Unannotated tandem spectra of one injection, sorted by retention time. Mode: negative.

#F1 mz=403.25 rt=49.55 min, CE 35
193.11 Th / 157
215.06 Th / 102
233.21 Th / 131
267.17 Th / 99
289.07 Th / 112
306.85 Th / 176
338.86 Th / 165
339.51 Th / 222
340.32 Th / 165
348.96 Th / 95
356.07 Th / 185
357.28 Th / 999
360.10 Th / 132
366.02 Th / 93
367.20 Th / 405
367.97 Th / 96
380.41 Th / 129
385.31 Th / 871

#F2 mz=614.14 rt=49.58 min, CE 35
434.14 Th / 251
466.01 Th / 347
477.93 Th / 172
501.32 Th / 92
510.84 Th / 303
527.53 Th / 79
541.25 Th / 120
546.09 Th / 453
549.99 Th / 92
568.13 Th / 392
568.80 Th / 378
569.41 Th / 396
577.91 Th / 360
578.75 Th / 78
584.18 Th / 199
593.66 Th / 368
595.81 Th / 294
604.45 Th / 999

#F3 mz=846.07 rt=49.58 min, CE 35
711.84 Th / 999
756.73 Th / 470
778.46 Th / 296
801.40 Th / 949
825.04 Th / 452
827.12 Th / 940
828.78 Th / 431
830.33 Th / 780

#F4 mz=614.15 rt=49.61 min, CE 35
479.95 Th / 178
484.57 Th / 146
495.78 Th / 76
533.56 Th / 225
552.16 Th / 100
568.06 Th / 404
570.01 Th / 543
577.15 Th / 999
578.29 Th / 80

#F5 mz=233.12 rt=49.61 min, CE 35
187.09 Th / 13
188.87 Th / 25
215.14 Th / 999
217.12 Th / 25
233.20 Th / 23

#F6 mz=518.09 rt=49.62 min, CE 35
193.01 Th / 169
298.89 Th / 136
368.55 Th / 101
370.35 Th / 109
373.04 Th / 470
436.01 Th / 163
443.86 Th / 259
460.09 Th / 167
471.87 Th / 508
477.56 Th / 107
482.20 Th / 999
488.64 Th / 256
495.64 Th / 643
497.94 Th / 194
500.00 Th / 101
503.20 Th / 136
509.06 Th / 94
516.32 Th / 116

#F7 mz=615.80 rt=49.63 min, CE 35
183.04 Th / 91
474.09 Th / 242
503.95 Th / 103
528.40 Th / 302
530.49 Th / 189
549.14 Th / 381
570.04 Th / 259
571.11 Th / 438
583.50 Th / 336
587.06 Th / 76
597.26 Th / 999
598.21 Th / 647

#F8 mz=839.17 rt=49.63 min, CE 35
525.10 Th / 106
743.08 Th / 239
793.00 Th / 436
820.63 Th / 164
830.57 Th / 999

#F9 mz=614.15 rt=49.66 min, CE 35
284.16 Th / 297
329.85 Th / 214
356.98 Th / 290
448.89 Th / 277
525.99 Th / 620
529.38 Th / 302
530.96 Th / 237
540.02 Th / 190
545.99 Th / 543
553.60 Th / 750
556.02 Th / 933
567.75 Th / 505
569.37 Th / 461
578.04 Th / 954
595.10 Th / 284
596.24 Th / 999
600.19 Th / 190
614.39 Th / 757

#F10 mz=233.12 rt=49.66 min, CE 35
188.96 Th / 23
215.16 Th / 999
217.10 Th / 26
233.18 Th / 26

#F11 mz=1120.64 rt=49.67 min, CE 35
924.15 Th / 795
964.53 Th / 999
1082.01 Th / 941

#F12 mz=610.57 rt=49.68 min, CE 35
274.14 Th / 315
302.36 Th / 155
409.00 Th / 137
477.75 Th / 122
522.04 Th / 284
541.68 Th / 152
546.24 Th / 258
548.97 Th / 162
554.08 Th / 311
555.93 Th / 127
564.75 Th / 172
566.11 Th / 999
567.22 Th / 86
571.87 Th / 87
573.83 Th / 560
578.84 Th / 172
592.91 Th / 364
610.83 Th / 109

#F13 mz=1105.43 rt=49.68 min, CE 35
887.80 Th / 108
1048.49 Th / 102
1051.43 Th / 452
1074.21 Th / 169
1086.08 Th / 999
1096.26 Th / 487
1105.82 Th / 70

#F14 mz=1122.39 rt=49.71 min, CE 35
1047.58 Th / 999

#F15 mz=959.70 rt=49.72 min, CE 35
651.75 Th / 153
895.96 Th / 256
938.60 Th / 57
941.01 Th / 87
941.89 Th / 164
942.53 Th / 271
948.28 Th / 174
949.93 Th / 999
959.75 Th / 180

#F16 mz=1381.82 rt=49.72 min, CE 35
1371.04 Th / 999

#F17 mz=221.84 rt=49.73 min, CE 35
82.91 Th / 15
125.33 Th / 41
155.08 Th / 19
174.97 Th / 14
177.76 Th / 157
185.83 Th / 41
201.23 Th / 19
203.81 Th / 999
205.24 Th / 28
207.02 Th / 12
221.94 Th / 144

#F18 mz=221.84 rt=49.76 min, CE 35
165.96 Th / 20
175.50 Th / 47
176.97 Th / 110
177.95 Th / 71
203.81 Th / 999
221.95 Th / 192

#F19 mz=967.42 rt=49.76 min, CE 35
790.58 Th / 476
794.78 Th / 999
807.06 Th / 127
875.05 Th / 150
882.13 Th / 274
893.29 Th / 839
920.60 Th / 275
921.69 Th / 317
925.28 Th / 580
950.44 Th / 715
957.95 Th / 705

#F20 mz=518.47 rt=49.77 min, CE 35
304.92 Th / 225
365.13 Th / 252
369.96 Th / 95
388.90 Th / 233
389.97 Th / 92
399.00 Th / 82
430.08 Th / 95
436.66 Th / 202
451.88 Th / 73
456.80 Th / 173
460.69 Th / 348
462.65 Th / 73
472.90 Th / 435
475.22 Th / 270
480.34 Th / 82
482.22 Th / 999
499.92 Th / 572
501.22 Th / 182

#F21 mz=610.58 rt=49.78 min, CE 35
300.22 Th / 50
300.97 Th / 194
424.74 Th / 166
496.60 Th / 184
520.42 Th / 266
525.36 Th / 134
543.39 Th / 238
547.22 Th / 125
553.62 Th / 999
563.63 Th / 94
564.26 Th / 404
565.00 Th / 133
566.03 Th / 222
592.05 Th / 438
592.90 Th / 907
601.28 Th / 106
610.93 Th / 451

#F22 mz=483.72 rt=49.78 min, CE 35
136.88 Th / 134
286.34 Th / 205
309.95 Th / 131
336.05 Th / 426
350.03 Th / 173
388.88 Th / 163
402.15 Th / 150
436.97 Th / 999
438.04 Th / 378
447.13 Th / 117
448.15 Th / 696
455.40 Th / 214
458.08 Th / 147
460.93 Th / 198
465.12 Th / 597
465.96 Th / 222
469.69 Th / 153
474.38 Th / 681

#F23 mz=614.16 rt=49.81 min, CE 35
391.31 Th / 493
399.97 Th / 59
509.33 Th / 52
517.80 Th / 292
546.82 Th / 151
551.31 Th / 763
567.89 Th / 999
569.46 Th / 340
577.90 Th / 63
578.92 Th / 331
593.50 Th / 194
595.73 Th / 416
596.73 Th / 109
599.85 Th / 299

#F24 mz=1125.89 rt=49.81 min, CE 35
1068.67 Th / 791
1107.38 Th / 999

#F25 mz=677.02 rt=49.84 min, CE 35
494.31 Th / 236
549.74 Th / 482
581.14 Th / 88
596.11 Th / 133
612.94 Th / 83
620.47 Th / 166
629.03 Th / 308
631.00 Th / 224
637.02 Th / 120
650.46 Th / 126
653.98 Th / 172
654.63 Th / 176
655.88 Th / 476
658.55 Th / 558
668.37 Th / 999
676.77 Th / 201

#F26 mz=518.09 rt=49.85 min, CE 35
292.49 Th / 384
341.11 Th / 646
369.01 Th / 417
422.14 Th / 428
444.05 Th / 317
455.39 Th / 288
456.93 Th / 771
458.41 Th / 382
471.38 Th / 714
472.06 Th / 798
475.68 Th / 117
482.17 Th / 150
499.86 Th / 999
500.99 Th / 122

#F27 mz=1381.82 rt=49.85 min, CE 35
1363.20 Th / 734
1381.45 Th / 999

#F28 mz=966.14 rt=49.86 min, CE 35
806.21 Th / 999
902.56 Th / 119
948.44 Th / 51

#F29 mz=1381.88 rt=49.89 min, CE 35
1373.53 Th / 999

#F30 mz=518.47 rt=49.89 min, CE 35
389.40 Th / 412
423.45 Th / 98
433.24 Th / 60
437.46 Th / 195
446.26 Th / 103
449.99 Th / 527
458.45 Th / 190
460.19 Th / 498
472.00 Th / 999
472.74 Th / 220
474.05 Th / 174
482.26 Th / 826
489.34 Th / 71
499.60 Th / 109
500.98 Th / 552
518.22 Th / 235

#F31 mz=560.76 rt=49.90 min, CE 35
223.01 Th / 130
243.79 Th / 95
315.37 Th / 157
403.16 Th / 88
465.39 Th / 118
482.68 Th / 92
492.03 Th / 308
514.32 Th / 926
515.17 Th / 397
516.45 Th / 190
517.08 Th / 343
522.25 Th / 91
524.91 Th / 648
540.76 Th / 159
541.92 Th / 501
542.94 Th / 999
543.84 Th / 550

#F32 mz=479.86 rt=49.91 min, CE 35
169.17 Th / 113
209.75 Th / 174
219.99 Th / 142
299.10 Th / 154
307.10 Th / 194
378.49 Th / 194
382.23 Th / 346
420.40 Th / 132
432.90 Th / 369
433.75 Th / 331
434.95 Th / 255
442.38 Th / 149
444.33 Th / 131
457.03 Th / 113
461.85 Th / 999
463.23 Th / 244
470.80 Th / 322
471.49 Th / 241

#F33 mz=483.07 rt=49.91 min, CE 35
155.12 Th / 106
337.20 Th / 112
346.97 Th / 118
354.01 Th / 115
359.26 Th / 203
366.09 Th / 177
393.46 Th / 160
420.24 Th / 120
423.35 Th / 251
425.05 Th / 385
436.62 Th / 999
437.42 Th / 297
438.95 Th / 795
440.12 Th / 335
465.09 Th / 511
465.96 Th / 234
473.77 Th / 158
474.99 Th / 508

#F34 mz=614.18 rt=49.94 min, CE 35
226.12 Th / 390
321.09 Th / 999
434.42 Th / 298
494.35 Th / 633
528.05 Th / 214
529.87 Th / 483
547.23 Th / 256
562.89 Th / 505
567.23 Th / 220
568.15 Th / 860
570.40 Th / 718
578.11 Th / 205
585.52 Th / 779
590.79 Th / 279
593.91 Th / 221
595.35 Th / 575
596.39 Th / 234
605.03 Th / 808

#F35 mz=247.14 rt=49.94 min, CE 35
203.10 Th / 28
229.19 Th / 999

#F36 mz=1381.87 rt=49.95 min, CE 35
1275.02 Th / 188
1285.48 Th / 472
1340.72 Th / 999
1362.19 Th / 614

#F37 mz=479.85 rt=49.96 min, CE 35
172.99 Th / 69
236.98 Th / 85
331.22 Th / 143
364.04 Th / 76
380.89 Th / 56
403.51 Th / 162
410.87 Th / 214
412.02 Th / 197
418.21 Th / 136
433.38 Th / 999
434.44 Th / 214
441.93 Th / 114
443.18 Th / 278
444.13 Th / 331
461.34 Th / 518
462.08 Th / 250
469.38 Th / 260
470.66 Th / 402

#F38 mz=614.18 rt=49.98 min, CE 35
517.85 Th / 150
525.01 Th / 133
550.21 Th / 58
552.98 Th / 88
555.87 Th / 252
563.19 Th / 212
567.86 Th / 651
584.21 Th / 440
596.39 Th / 999

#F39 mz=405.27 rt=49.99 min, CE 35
195.32 Th / 26
247.07 Th / 29
261.11 Th / 29
265.31 Th / 36
293.99 Th / 28
309.08 Th / 103
331.11 Th / 44
341.36 Th / 140
359.31 Th / 999
359.94 Th / 100
361.18 Th / 129
361.99 Th / 34
367.14 Th / 39
369.18 Th / 43
370.11 Th / 74
382.42 Th / 91
387.08 Th / 183
387.94 Th / 89

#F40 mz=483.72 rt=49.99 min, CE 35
218.92 Th / 160
270.89 Th / 118
279.10 Th / 148
346.96 Th / 622
398.01 Th / 163
403.26 Th / 127
415.04 Th / 100
416.07 Th / 235
418.85 Th / 136
421.11 Th / 136
437.08 Th / 959
438.54 Th / 999
439.36 Th / 245
441.60 Th / 166
448.49 Th / 219
465.66 Th / 775
466.36 Th / 126
483.73 Th / 218

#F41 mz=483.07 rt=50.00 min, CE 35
367.56 Th / 78
385.37 Th / 272
387.07 Th / 78
390.34 Th / 217
392.67 Th / 193
394.21 Th / 91
410.12 Th / 83
413.58 Th / 147
415.27 Th / 473
429.32 Th / 376
436.98 Th / 999
437.84 Th / 256
439.00 Th / 440
441.22 Th / 191
459.64 Th / 100
463.07 Th / 139
464.80 Th / 164
474.53 Th / 99

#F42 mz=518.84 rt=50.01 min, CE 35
158.97 Th / 113
263.25 Th / 116
316.16 Th / 89
338.10 Th / 124
392.63 Th / 742
395.39 Th / 146
422.20 Th / 181
427.53 Th / 127
445.42 Th / 238
451.14 Th / 197
456.26 Th / 348
459.01 Th / 62
471.94 Th / 226
473.13 Th / 999
483.62 Th / 69
487.21 Th / 65
489.70 Th / 58
509.93 Th / 708

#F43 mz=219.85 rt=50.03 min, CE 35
89.01 Th / 23
172.94 Th / 22
173.79 Th / 24
175.01 Th / 110
189.07 Th / 36
201.20 Th / 507
201.91 Th / 999
203.37 Th / 20
205.26 Th / 64
219.85 Th / 143

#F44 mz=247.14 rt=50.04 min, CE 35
184.04 Th / 11
203.10 Th / 27
229.19 Th / 999
231.05 Th / 17

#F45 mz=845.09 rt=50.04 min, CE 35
454.98 Th / 421
651.02 Th / 263
657.45 Th / 256
764.66 Th / 166
772.31 Th / 132
778.94 Th / 182
797.97 Th / 264
799.08 Th / 304
808.68 Th / 188
814.74 Th / 648
817.05 Th / 803
821.54 Th / 262
826.08 Th / 83
827.20 Th / 999
837.03 Th / 312

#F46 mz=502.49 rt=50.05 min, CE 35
181.94 Th / 166
300.20 Th / 150
356.40 Th / 426
401.21 Th / 177
414.37 Th / 112
415.26 Th / 163
417.49 Th / 435
432.71 Th / 122
434.87 Th / 784
454.00 Th / 339
456.07 Th / 990
457.79 Th / 241
458.46 Th / 161
466.15 Th / 111
471.29 Th / 913
480.66 Th / 115
483.90 Th / 999
484.67 Th / 255

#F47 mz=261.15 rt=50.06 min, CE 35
163.03 Th / 12
181.05 Th / 28
187.10 Th / 10
193.15 Th / 14
199.11 Th / 18
215.11 Th / 19
216.94 Th / 83
225.09 Th / 15
227.12 Th / 21
231.86 Th / 16
243.15 Th / 999
245.21 Th / 14

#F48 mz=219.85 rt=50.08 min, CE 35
85.07 Th / 17
163.40 Th / 17
175.17 Th / 88
176.20 Th / 56
191.82 Th / 15
201.14 Th / 563
201.90 Th / 999
205.38 Th / 42
219.86 Th / 51

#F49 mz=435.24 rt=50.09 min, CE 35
271.31 Th / 151
277.88 Th / 103
304.79 Th / 121
315.00 Th / 118
321.17 Th / 141
361.13 Th / 199
371.34 Th / 152
372.22 Th / 123
389.00 Th / 792
396.37 Th / 124
399.08 Th / 295
400.18 Th / 206
411.98 Th / 99
417.07 Th / 999
418.08 Th / 239
424.42 Th / 421
425.93 Th / 124
426.93 Th / 84

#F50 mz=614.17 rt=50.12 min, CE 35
362.99 Th / 69
452.23 Th / 239
467.27 Th / 154
501.81 Th / 75
509.58 Th / 314
518.30 Th / 200
527.10 Th / 107
529.65 Th / 136
567.83 Th / 88
569.54 Th / 26
571.06 Th / 104
578.10 Th / 305
578.82 Th / 293
580.59 Th / 999
583.58 Th / 39
588.00 Th / 64
596.53 Th / 874
606.00 Th / 52

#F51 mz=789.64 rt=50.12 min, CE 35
504.93 Th / 716
643.11 Th / 182
675.78 Th / 200
681.21 Th / 473
682.29 Th / 181
688.48 Th / 139
720.91 Th / 175
753.15 Th / 273
757.20 Th / 209
763.75 Th / 258
771.17 Th / 999
771.81 Th / 304
774.74 Th / 256
789.60 Th / 154

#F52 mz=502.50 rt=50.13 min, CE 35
201.05 Th / 225
211.06 Th / 422
288.31 Th / 343
368.35 Th / 217
387.42 Th / 444
390.45 Th / 296
405.68 Th / 210
414.20 Th / 469
425.18 Th / 595
439.93 Th / 364
456.08 Th / 999
457.05 Th / 368
458.78 Th / 516
463.99 Th / 272
466.26 Th / 383
484.10 Th / 248
485.15 Th / 848
493.06 Th / 171

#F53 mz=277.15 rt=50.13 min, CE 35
127.19 Th / 20
164.70 Th / 19
199.21 Th / 107
203.18 Th / 11
213.29 Th / 14
215.16 Th / 176
217.42 Th / 30
229.89 Th / 11
230.96 Th / 69
233.05 Th / 17
241.19 Th / 77
247.00 Th / 13
259.17 Th / 999
261.34 Th / 17

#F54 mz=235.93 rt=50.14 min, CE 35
101.61 Th / 38
145.91 Th / 999
164.25 Th / 42
175.03 Th / 82
191.12 Th / 443
191.93 Th / 213
203.04 Th / 60
207.20 Th / 15
216.46 Th / 17
217.15 Th / 650
218.02 Th / 177
219.28 Th / 21
221.17 Th / 57
231.22 Th / 28

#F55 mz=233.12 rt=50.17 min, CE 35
188.93 Th / 25
215.08 Th / 999
217.18 Th / 27
233.23 Th / 40

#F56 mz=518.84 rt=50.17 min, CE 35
359.47 Th / 85
400.71 Th / 87
408.93 Th / 107
423.04 Th / 158
427.08 Th / 41
440.73 Th / 71
446.30 Th / 42
450.15 Th / 163
454.74 Th / 32
456.20 Th / 131
472.49 Th / 140
473.32 Th / 404
482.24 Th / 775
483.12 Th / 59
491.41 Th / 198
499.67 Th / 712
500.75 Th / 999
518.94 Th / 167

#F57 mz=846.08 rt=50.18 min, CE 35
706.39 Th / 127
724.89 Th / 300
757.18 Th / 110
771.55 Th / 440
790.72 Th / 105
806.97 Th / 592
817.73 Th / 999
822.45 Th / 163
826.91 Th / 884
827.54 Th / 662
828.64 Th / 338
842.73 Th / 205

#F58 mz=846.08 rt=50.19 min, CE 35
762.98 Th / 255
800.96 Th / 95
810.76 Th / 127
817.49 Th / 155
828.88 Th / 334
829.97 Th / 999

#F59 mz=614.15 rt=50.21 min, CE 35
199.12 Th / 252
448.45 Th / 483
455.28 Th / 152
470.06 Th / 188
476.34 Th / 468
517.18 Th / 290
526.16 Th / 105
529.76 Th / 163
567.76 Th / 999
569.84 Th / 213
572.97 Th / 195
577.82 Th / 556
585.92 Th / 313
591.18 Th / 611
595.89 Th / 476
596.70 Th / 662
597.81 Th / 196
602.41 Th / 138

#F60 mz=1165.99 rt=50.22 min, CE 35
1006.02 Th / 999
1120.42 Th / 70

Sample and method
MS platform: LTQ-FT (Thermo Fisher Scientific)
Run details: blank injection
Data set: LC-MS analysis of parsley
Accession: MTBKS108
